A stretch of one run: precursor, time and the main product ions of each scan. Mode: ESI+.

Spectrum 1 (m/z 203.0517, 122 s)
172.1788:999 142.9666:657 185.1147:578 158.1961:476 116.0800:290 100.0731:225 115.1145:171 159.9982:137 129.1611:118 113.0442:108 125.1618:96 186.0230:77 126.1499:50 134.1587:38 104.9711:34 79.0913:33 127.9213:30 80.9996:27 132.0781:26 84.9091:25

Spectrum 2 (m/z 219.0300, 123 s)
82.9797:999 159.1183:680 203.1795:207 91.0034:188 201.9837:185 177.2146:142 150.9851:140 201.0330:125 191.1000:83 173.0478:71 163.2032:66 175.0435:50 90.1228:35 188.9311:33 130.0566:31 81.0339:30 174.1929:30 162.0212:26 160.0681:21 213.1636:21 93.0092:20

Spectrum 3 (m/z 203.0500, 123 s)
143.0389:999 172.2065:773 185.1611:708 88.1184:518 116.0351:388 158.1920:366 186.0261:192 143.9545:121 113.0329:112 175.0580:71 133.9826:70 105.0379:60 137.9947:58 83.0778:51 87.0031:46 146.0245:44 171.2038:33 116.9031:27 72.1007:25 155.1867:21 167.0202:21

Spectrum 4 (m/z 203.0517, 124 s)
143.0640:999 185.1601:644 172.0926:630 186.1323:188 159.8649:144 113.0837:97 161.2057:59 175.1176:56 154.0600:45 112.0151:39 165.1042:38 132.1370:26 153.1581:26 60.0858:26 90.0359:23

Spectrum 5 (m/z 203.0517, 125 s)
143.1274:999 172.1451:618 185.0880:298 158.2043:240 105.0818:114 186.0160:109 113.1174:108 115.1139:103 174.9862:92 70.0574:62 159.1432:60 184.2032:58 117.0964:56 160.0358:35 157.0000:32 171.2052:25 80.9962:24

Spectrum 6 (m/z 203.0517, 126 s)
143.0757:999 172.1775:553 185.1780:553 158.1558:395 116.1266:333 186.0637:299 100.1299:190 133.0971:186 113.1495:124 171.0996:75 105.1217:67 117.0083:64 83.0313:61 86.0637:50 142.0803:49 81.1077:40 175.1389:35 146.1928:28 188.2339:24

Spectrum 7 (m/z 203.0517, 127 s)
143.0887:999 158.1354:738 185.1786:721 172.1689:614 88.0835:601 116.1403:454 186.0614:353 160.1934:326 115.0632:315 133.1675:172 125.1546:161 113.0679:123 117.0209:68 155.0544:58 174.9913:51 121.0678:50 128.9407:38 188.0922:32 157.0927:30 130.0606:29 70.0590:29

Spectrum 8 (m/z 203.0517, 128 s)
142.9893:999 172.1901:867 133.1615:704 185.0688:543 115.1196:442 158.1615:425 100.1280:359 125.1102:174 186.0793:159 125.9351:116 159.0964:112 144.0600:107 171.0993:29 113.1012:22

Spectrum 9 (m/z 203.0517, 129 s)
185.1444:999 158.0486:606 143.0263:579 172.1451:490 88.1138:467 116.1334:268 160.1978:246 113.0180:154 115.0882:132 144.1685:121 172.8167:43 129.1086:37 175.0782:37 83.0059:33 125.0165:29 167.0426:25 80.9165:25 112.0517:20

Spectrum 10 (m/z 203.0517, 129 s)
143.0782:999 172.1021:665 185.1698:526 158.1599:300 116.0914:296 186.2220:165 105.0597:140 174.9524:119 160.0459:107 70.0846:89 126.1624:83 117.1559:40 79.0259:38 90.0393:21

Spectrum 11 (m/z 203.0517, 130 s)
172.2051:999 143.1200:901 88.1023:521 185.1299:498 158.1348:459 186.1378:416 133.1561:307 116.1582:271 175.1928:149 160.1166:132 188.0771:89 118.0855:85 194.1192:35 155.0443:28 129.0778:22

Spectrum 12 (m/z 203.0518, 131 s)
143.0200:999 172.2021:865 116.0732:803 158.1116:702 185.0346:650 133.0268:402 186.0075:334 88.0822:330 115.1452:330 160.0961:257 131.1541:193 126.1647:116 159.0473:103 171.1947:102 173.0418:92 112.8795:92 70.0942:69 146.1394:44 125.0963:37 161.1961:29 82.9996:25 72.0754:23

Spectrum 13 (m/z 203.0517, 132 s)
172.0800:999 143.0171:768 185.1764:571 116.0555:559 88.0863:430 133.1023:363 126.1513:304 160.1389:227 186.0284:169 117.0356:154 105.0510:133 125.1000:72 83.0913:67 159.1034:63 167.0667:27

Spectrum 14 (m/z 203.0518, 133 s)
172.0588:999 142.9940:688 158.0959:673 185.0924:541 186.1063:525 116.1169:518 125.1393:219 133.1398:199 113.1550:178 160.0435:157 175.2130:91 116.9788:85 72.1046:81 131.9714:34 184.0394:32 145.9776:32 102.0564:30 95.1153:26

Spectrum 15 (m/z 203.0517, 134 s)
172.1620:999 185.0686:793 143.0489:612 158.0639:500 100.1328:431 116.0657:347 160.0595:266 185.9934:260 175.1953:173 105.0376:83 132.1443:63 145.9843:47 171.1300:42 87.1212:37 159.0936:35 172.9330:32 131.0324:31 102.0745:29 135.0735:25 76.1080:20

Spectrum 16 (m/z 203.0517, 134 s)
143.1194:999 185.1832:711 172.0670:681 116.1175:597 133.1363:506 158.1388:395 186.1516:384 125.1555:276 115.1380:130 70.0165:109 159.1166:79 105.0515:77 184.1750:69 162.1147:65 157.1780:56 149.9922:43 159.8864:38 132.0646:31 161.1741:30 188.0464:24

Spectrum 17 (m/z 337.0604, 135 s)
203.1034:999 247.1316:914 204.0468:700 279.1484:617 217.0831:616 175.0884:244 233.1269:211 221.0879:120 293.1616:116 291.1191:91 132.0602:77 138.0795:71 275.1315:66 178.0601:40 146.0771:37 160.1424:34 235.1341:31 319.1349:28 189.1443:28 213.1740:27 248.1058:25 278.1991:23 277.1103:21 189.9978:21

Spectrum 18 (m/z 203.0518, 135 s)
143.0179:999 88.1160:506 172.1736:456 158.1516:416 186.1109:396 185.1163:346 116.1066:307 100.0642:260 133.1595:256 125.1316:150 159.9927:139 141.1290:107 131.1329:70 175.2176:69 118.0612:57 149.9907:51 170.0738:38 143.8884:31 142.1732:31 128.1126:26 104.9484:23

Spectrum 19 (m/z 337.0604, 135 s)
203.0971:999 247.1020:864 204.0101:692 279.1123:635 217.0585:599 175.0611:241 233.0688:191 221.0819:123 293.1331:109 291.0719:102 132.0031:77 138.0617:71 275.0972:62 146.0563:49 178.0589:39 160.0366:34 235.0781:32 319.0862:23 213.0722:23 277.0822:22 261.0616:22 205.0987:21 278.0909:21

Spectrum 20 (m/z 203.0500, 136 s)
185.1729:999 172.0838:896 143.0117:887 133.1281:672 158.1626:600 186.0723:477 115.1443:407 88.0593:369 116.0648:369 160.1767:274 134.0398:126 188.1085:117 116.9637:102 172.8315:102 174.9913:99 171.1136:75 105.0429:51 121.0266:47 112.1523:35 127.0287:34 129.0015:27 150.1644:25

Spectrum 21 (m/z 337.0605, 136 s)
203.1290:999 247.1287:902 204.0551:725 217.0963:658 279.1729:641 175.0998:225 233.0999:210 293.1671:126 221.1160:126 291.1367:108 138.1129:81 132.0562:79 275.1478:72 146.0661:45 160.1384:44 178.0600:39 235.1227:37 213.1207:34 278.1617:30 277.1625:25 319.1927:21 261.1390:21

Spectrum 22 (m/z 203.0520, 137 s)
172.0683:999 185.1287:748 143.0510:587 88.0376:524 116.1366:516 160.1271:436 133.1625:334 185.9979:285 125.1651:249 175.0950:223 159.1267:197 117.0650:107 129.1484:103 161.1361:67 168.1843:61 147.1933:59 70.9209:48 144.0797:46 105.1453:37 113.0566:35 171.2234:33 93.0830:31 152.9722:28 127.0450:26 130.1597:26 132.0241:21 146.0369:21 150.1053:20

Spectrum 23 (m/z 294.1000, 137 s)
160.0806:999 161.0226:782 132.0649:178 248.1410:124 133.0803:100 247.1168:58

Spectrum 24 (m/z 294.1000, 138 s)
160.1262:999 161.1224:719 132.1287:190 248.1775:111 133.1174:93 247.2073:67

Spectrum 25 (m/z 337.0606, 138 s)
203.1172:999 247.1218:969 204.0475:728 217.1049:654 279.1505:647 175.1158:229 233.1053:203 221.1021:115 293.1544:114 291.1549:95 132.0542:79 275.1549:62 138.0935:61 146.0627:48 178.0439:48 160.1203:34 319.1241:34 235.1597:32 213.1754:27 277.1341:23 261.0837:22

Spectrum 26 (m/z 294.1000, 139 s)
160.0890:999 161.0788:775 132.0974:178 248.1264:133 133.0895:101 247.1391:51

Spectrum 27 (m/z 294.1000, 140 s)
160.0421:999 161.0806:661 132.1175:184 248.1670:101 133.1146:87 247.1704:74

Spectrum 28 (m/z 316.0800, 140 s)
239.1986:999 271.1818:298 211.1753:290 253.2452:262 195.1515:178 156.1922:154 225.1854:151 213.1806:89 207.1738:81 255.2662:74 199.1462:46 258.1758:44 183.1153:39 297.2039:29 197.2380:27 212.1546:24

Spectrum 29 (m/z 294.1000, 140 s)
160.1137:999 161.1064:629 132.1503:179 248.1972:93 133.1262:87 247.1785:68

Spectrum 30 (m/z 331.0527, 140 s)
287.1662:999 269.1123:304 225.1077:120 271.1270:50 255.1067:35 273.1280:34 253.1418:33 143.0258:32 313.3420:28 233.1569:23 198.0970:22

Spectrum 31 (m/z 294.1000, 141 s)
160.0741:999 161.0496:549 132.1057:161 248.1183:87 247.1381:74 133.0981:56

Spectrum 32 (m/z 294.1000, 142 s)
160.1192:999 161.0788:588 132.1304:173 248.1954:92 133.1402:75 247.1746:69

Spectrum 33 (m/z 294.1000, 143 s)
160.0858:999 161.0458:616 132.0862:177 248.1092:91 133.1055:73 247.1514:73

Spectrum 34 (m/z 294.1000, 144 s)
160.1069:999 161.0903:648 132.1342:167 248.1666:91 133.1151:90 247.1891:75

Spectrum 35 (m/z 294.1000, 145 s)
160.0554:999 161.0737:764 132.1185:172 248.1445:110 133.1079:103 247.1952:58

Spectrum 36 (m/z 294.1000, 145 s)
160.1194:999 161.0675:664 132.1358:188 248.1653:117 133.1255:87 247.1557:66

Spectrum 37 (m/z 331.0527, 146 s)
287.1162:999 269.1011:251 225.0681:137 271.1776:29 253.0171:28

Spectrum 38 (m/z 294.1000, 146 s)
160.0578:999 161.0513:643 132.1022:172 248.1255:91 133.1069:80 247.1269:68

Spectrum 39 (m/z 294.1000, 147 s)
160.0931:999 161.0633:763 132.1066:194 248.1354:102 133.1010:99 247.1817:63

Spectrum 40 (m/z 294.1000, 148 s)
160.1125:999 161.0618:718 132.0726:172 248.1569:97 133.0966:86 247.1127:55

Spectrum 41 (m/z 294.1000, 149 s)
160.1043:999 161.0464:611 132.0996:176 248.1354:101 133.1053:82 247.1265:70

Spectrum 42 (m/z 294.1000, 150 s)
160.0992:999 161.0874:755 132.1146:190 248.1934:121 133.1249:100 247.1752:59

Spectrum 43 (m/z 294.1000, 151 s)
160.0641:999 161.0369:803 132.0940:178 248.1046:121 133.0892:105 247.0756:64

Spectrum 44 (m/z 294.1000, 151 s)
160.1299:999 161.1050:616 132.1266:175 248.1955:86 133.1195:71 247.1615:66

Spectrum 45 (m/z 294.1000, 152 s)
160.0590:999 161.0390:672 132.1140:178 248.1136:96 133.0961:85 247.1166:81

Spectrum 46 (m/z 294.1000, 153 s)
160.0738:999 161.0703:733 132.0989:176 248.1178:106 133.1118:94 247.1283:61

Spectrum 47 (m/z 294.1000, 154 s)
160.0837:999 161.0579:772 132.1264:180 248.1578:111 133.1362:97 247.1451:59

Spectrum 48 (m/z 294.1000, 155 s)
160.0479:999 161.0374:556 132.0893:159 248.1150:106 133.0969:76 247.1666:72

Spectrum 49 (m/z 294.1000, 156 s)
160.1152:999 161.0710:715 132.1073:175 248.1274:108 133.1019:97 247.1526:61

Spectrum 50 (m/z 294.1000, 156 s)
160.0729:999 161.0676:687 132.1212:175 248.1702:106 133.1090:91 247.1737:83

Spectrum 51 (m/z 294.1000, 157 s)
160.0514:999 161.0534:759 132.0769:192 248.1492:100 133.0720:98 247.1128:66

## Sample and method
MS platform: LTQ Orbitrap Velos (Thermo Scientific)
Run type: pooled QC
Project: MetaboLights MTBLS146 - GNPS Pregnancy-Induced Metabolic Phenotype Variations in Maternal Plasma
